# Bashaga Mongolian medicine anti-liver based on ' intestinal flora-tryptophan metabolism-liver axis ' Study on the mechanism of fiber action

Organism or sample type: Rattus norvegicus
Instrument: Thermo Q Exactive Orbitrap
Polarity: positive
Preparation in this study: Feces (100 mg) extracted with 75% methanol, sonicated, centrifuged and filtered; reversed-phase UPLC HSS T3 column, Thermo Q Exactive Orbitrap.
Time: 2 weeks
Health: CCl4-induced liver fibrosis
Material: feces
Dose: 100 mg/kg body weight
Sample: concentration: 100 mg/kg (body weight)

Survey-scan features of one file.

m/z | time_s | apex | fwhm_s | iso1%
331.2478 | 229 | 8.2e5 | 15 | -
123.0443 | 229 | 8.0e5 | 15 | -
136.0758 | 229 | 7.5e5 | 8 | -
279.1589 | 229 | 6.8e5 | 75 | -
253.1434 | 229 | 6.2e5 | 23 | -
289.1797 | 229 | 6.1e5 | 26 | -
349.2582 | 229 | 5.8e5 | 15 | -
383.2048 | 229 | 5.5e5 | 19 | -
432.2958 | 229 | 5.2e5 | 8 | -
371.2415 | 229 | 5.1e5 | 17 | -
226.1073 | 229 | 4.9e5 | 15 | -
121.0651 | 229 | 4.5e5 | 30 | -
359.1130 | 229 | 4.3e5 | 8 | -
385.2211 | 229 | 3.9e5 | 32 | -
430.3165 | 229 | 3.8e5 | 11 | -
177.0910 | 229 | 3.2e5 | 49 | -
301.1071 | 229 | 3.0e5 | 10 | -
399.1461 | 229 | 2.8e5 | 8 | -
439.3169 | 231 | 2.0e6 | 17 | 24
134.0602 | 231 | 1.9e6 | 6 | -
197.0809 | 231 | 1.8e6 | 9 | -
341.1020 | 231 | 1.7e6 | 19 | -
655.3220 | 231 | 1.4e6 | 9 | -
151.0755 | 231 | 1.3e6 | 9 | -
472.2437 | 231 | 1.1e6 | 15 | -
359.1490 | 231 | 1.1e6 | 11 | -
207.1017 | 231 | 1.0e6 | 19 | -
677.3039 | 231 | 9.7e5 | 9 | -
317.2109 | 231 | 8.8e5 | 64 | -
453.2983 | 231 | 8.2e5 | 34 | -
273.1848 | 231 | 6.8e5 | 43 | -
465.3211 | 231 | 6.7e5 | 36 | -
273.1673 | 231 | 6.4e5 | 11 | -
436.2690 | 231 | 6.2e5 | 9 | -
341.1385 | 231 | 6.1e5 | 11 | -
251.1278 | 231 | 5.8e5 | 36 | -
419.2421 | 231 | 5.6e5 | 54 | -
350.2410 | 231 | 5.2e5 | 25 | -
427.2307 | 231 | 5.2e5 | 21 | -
238.1074 | 231 | 5.1e5 | 11 | -
273.2211 | 231 | 5.1e5 | 15 | -
635.2592 | 231 | 5.1e5 | 9 | -
357.2424 | 231 | 5.0e5 | 36 | -
153.0547 | 231 | 5.0e5 | 34 | -
355.2478 | 231 | 4.9e5 | 23 | -
425.2147 | 231 | 4.9e5 | 24 | -
133.0649 | 231 | 4.5e5 | 34 | -
247.1329 | 231 | 4.2e5 | 47 | -
123.0807 | 231 | 4.2e5 | 38 | -
255.2106 | 231 | 4.1e5 | 36 | -
627.3376 | 231 | 4.1e5 | 28 | -
407.2048 | 231 | 3.7e5 | 36 | -
297.1690 | 231 | 3.7e5 | 43 | -
153.0911 | 231 | 3.7e5 | 66 | -
225.1485 | 231 | 3.7e5 | 19 | -
217.1224 | 231 | 3.6e5 | 45 | -
205.1223 | 231 | 3.5e5 | 71 | -
295.1535 | 231 | 3.3e5 | 23 | -
287.1640 | 231 | 3.3e5 | 13 | -
433.2581 | 231 | 3.2e5 | 47 | -
157.1012 | 231 | 3.2e5 | 88 | -
221.1172 | 231 | 3.2e5 | 19 | -
165.1275 | 231 | 3.1e5 | 21 | -
269.1381 | 231 | 3.1e5 | 21 | -
493.3150 | 231 | 3.0e5 | 32 | -
369.2253 | 234 | 2.3e6 | 15 | -
237.1849 | 234 | 1.5e6 | 11 | -
284.0580 | 234 | 1.3e6 | 9 | -
347.2428 | 234 | 9.1e5 | 13 | -
476.2997 | 234 | 8.5e5 | 11 | -
319.1652 | 234 | 7.5e5 | 9 | -
329.2321 | 234 | 7.4e5 | 15 | -
265.1798 | 234 | 6.4e5 | 28 | -
464.3112 | 234 | 6.3e5 | 13 | -
304.1910 | 234 | 5.8e5 | 9 | -
345.1334 | 234 | 5.7e5 | 19 | -
299.2004 | 234 | 4.1e5 | 60 | -
125.0963 | 234 | 3.8e5 | 34 | -
261.1485 | 234 | 3.4e5 | 34 | -
147.0805 | 234 | 3.2e5 | 32 | -
299.0914 | 236 | 2.3e6 | 6 | -
413.1206 | 236 | 2.2e6 | 11 | -
355.1176 | 236 | 2.1e6 | 9 | -
451.1597 | 236 | 1.9e6 | 9 | -
474.2601 | 236 | 1.7e6 | 9 | -
494.3102 | 236 | 1.5e6 | 11 | -
299.1277 | 236 | 1.5e6 | 11 | -
473.1419 | 236 | 1.4e6 | 9 | -
905.3936 | 236 | 1.2e6 | 11 | 52
883.4115 | 236 | 1.1e6 | 11 | 49
441.2017 | 236 | 1.1e6 | 9 | -
466.3277 | 236 | 8.3e5 | 13 | -
247.1692 | 236 | 6.7e5 | 60 | -
461.2992 | 236 | 6.6e5 | 13 | -
413.2512 | 236 | 6.4e5 | 17 | -
161.0598 | 236 | 5.7e5 | 28 | -
233.1173 | 236 | 5.7e5 | 47 | -
579.3497 | 236 | 4.3e5 | 34 | -
312.2248 | 236 | 4.0e5 | 9 | -
375.2164 | 236 | 3.9e5 | 52 | -
283.1903 | 236 | 3.9e5 | 30 | -
305.1751 | 236 | 3.5e5 | 34 | -
419.1699 | 236 | 3.2e5 | 30 | -
443.1312 | 238 | 2.1e6 | 11 | -
653.3063 | 238 | 1.9e6 | 11 | 38
193.0860 | 238 | 1.8e6 | 26 | -
422.2283 | 238 | 1.5e6 | 9 | -
411.2882 | 238 | 1.4e6 | 49 | 28
421.3062 | 238 | 1.3e6 | 13 | 23
517.3287 | 238 | 1.2e6 | 17 | 42
225.0758 | 238 | 1.1e6 | 17 | -
337.2371 | 238 | 1.0e6 | 80 | -
315.2317 | 238 | 9.5e5 | 28 | -
675.2878 | 238 | 9.4e5 | 11 | -
419.2908 | 238 | 8.8e5 | 13 | -
319.2266 | 238 | 8.7e5 | 56 | -
219.1380 | 238 | 8.6e5 | 43 | -
197.1173 | 238 | 7.2e5 | 9 | -
251.2005 | 238 | 6.9e5 | 11 | -
463.3047 | 238 | 6.9e5 | 62 | -
443.2788 | 238 | 6.8e5 | 71 | -
209.0808 | 238 | 6.7e5 | 43 | -
411.2356 | 238 | 6.6e5 | 43 | -
281.1747 | 238 | 5.4e5 | 36 | -
241.1798 | 238 | 4.9e5 | 11 | -
430.2254 | 238 | 4.8e5 | 19 | -
315.1954 | 238 | 4.8e5 | 58 | -
397.2566 | 238 | 4.5e5 | 45 | -
479.2989 | 238 | 4.4e5 | 43 | -
409.2729 | 238 | 4.4e5 | 43 | -
405.1545 | 238 | 4.4e5 | 13 | -
367.2263 | 238 | 4.3e5 | 26 | -
399.2720 | 238 | 4.1e5 | 26 | -
297.2213 | 238 | 3.7e5 | 30 | -
581.3656 | 238 | 3.7e5 | 28 | -
409.2202 | 238 | 3.6e5 | 54 | -
339.1795 | 238 | 3.1e5 | 17 | -
341.1951 | 238 | 3.1e5 | 21 | -
435.1647 | 238 | 3.0e5 | 11 | -
433.2199 | 238 | 2.7e5 | 30 | -
276.2038 | 238 | 2.6e5 | 19 | -
321.2059 | 238 | 2.5e5 | 69 | -
639.2905 | 240 | 2.3e6 | 11 | 30
480.3170 | 240 | 1.7e6 | 11 | 28
887.4424 | 240 | 1.6e6 | 9 | 60
661.2724 | 240 | 1.5e6 | 11 | -
367.2099 | 240 | 1.4e6 | 21 | -
444.2254 | 240 | 1.4e6 | 9 | 61
467.2756 | 240 | 1.4e6 | 13 | -
163.0754 | 240 | 1.2e6 | 30 | -
211.0965 | 240 | 1.1e6 | 17 | -
327.2166 | 240 | 8.2e5 | 34 | -
623.2094 | 240 | 7.8e5 | 9 | -
207.0652 | 240 | 7.5e5 | 47 | -
239.0549 | 240 | 7.1e5 | 13 | -
326.1959 | 240 | 6.2e5 | 15 | -
565.3711 | 240 | 6.1e5 | 41 | -
303.2316 | 240 | 6.1e5 | 54 | -
359.2692 | 240 | 5.8e5 | 11 | -
325.2735 | 240 | 5.8e5 | 9 | -
233.0808 | 240 | 5.4e5 | 19 | -
609.2800 | 240 | 5.2e5 | 11 | -
601.2284 | 240 | 5.1e5 | 9 | -
323.1851 | 240 | 4.5e5 | 41 | -
305.2473 | 240 | 4.5e5 | 43 | -
387.1438 | 240 | 4.2e5 | 32 | -
263.1280 | 240 | 3.6e5 | 30 | -
107.0496 | 240 | 3.5e5 | 28 | -
460.3137 | 240 | 2.6e5 | 56 | -
602.2228 | 242 | 2.3e6 | 13 | 44
363.1801 | 242 | 2.1e6 | 9 | -
222.1125 | 242 | 2.0e6 | 15 | -
432.2413 | 242 | 1.8e6 | 17 | 25
267.1379 | 242 | 1.5e6 | 6 | -
567.1861 | 242 | 1.4e6 | 13 | 34
403.3531 | 242 | 1.4e6 | 17 | -
457.3310 | 242 | 1.3e6 | 19 | 43
335.2215 | 242 | 1.1e6 | 43 | -
327.1588 | 242 | 9.7e5 | 9 | -
607.1780 | 242 | 7.7e5 | 11 | -
607.3120 | 242 | 7.5e5 | 17 | -
585.1964 | 242 | 6.7e5 | 15 | -
323.2579 | 242 | 5.9e5 | 28 | -
202.2165 | 242 | 5.2e5 | 9 | -
657.2884 | 242 | 5.1e5 | 11 | -
389.1231 | 242 | 4.5e5 | 13 | -
391.2100 | 242 | 4.4e5 | 32 | -
321.1694 | 242 | 3.9e5 | 9 | -
343.1177 | 242 | 3.6e5 | 19 | -
459.2725 | 242 | 3.2e5 | 82 | -
635.3069 | 244 | 2.0e6 | 13 | -
423.2744 | 244 | 1.1e6 | 32 | -
262.2376 | 244 | 1.0e6 | 6 | -
275.1640 | 244 | 3.7e5 | 22 | -
267.1953 | 244 | 3.1e5 | 17 | -
412.2365 | 244 | 3.0e5 | 11 | -
114.0737 | 244 | 2.9e5 | 24 | -
463.3415 | 244 | 2.4e5 | 43 | -
442.2098 | 247 | 1.4e6 | 19 | 52
252.1230 | 247 | 1.2e6 | 22 | -
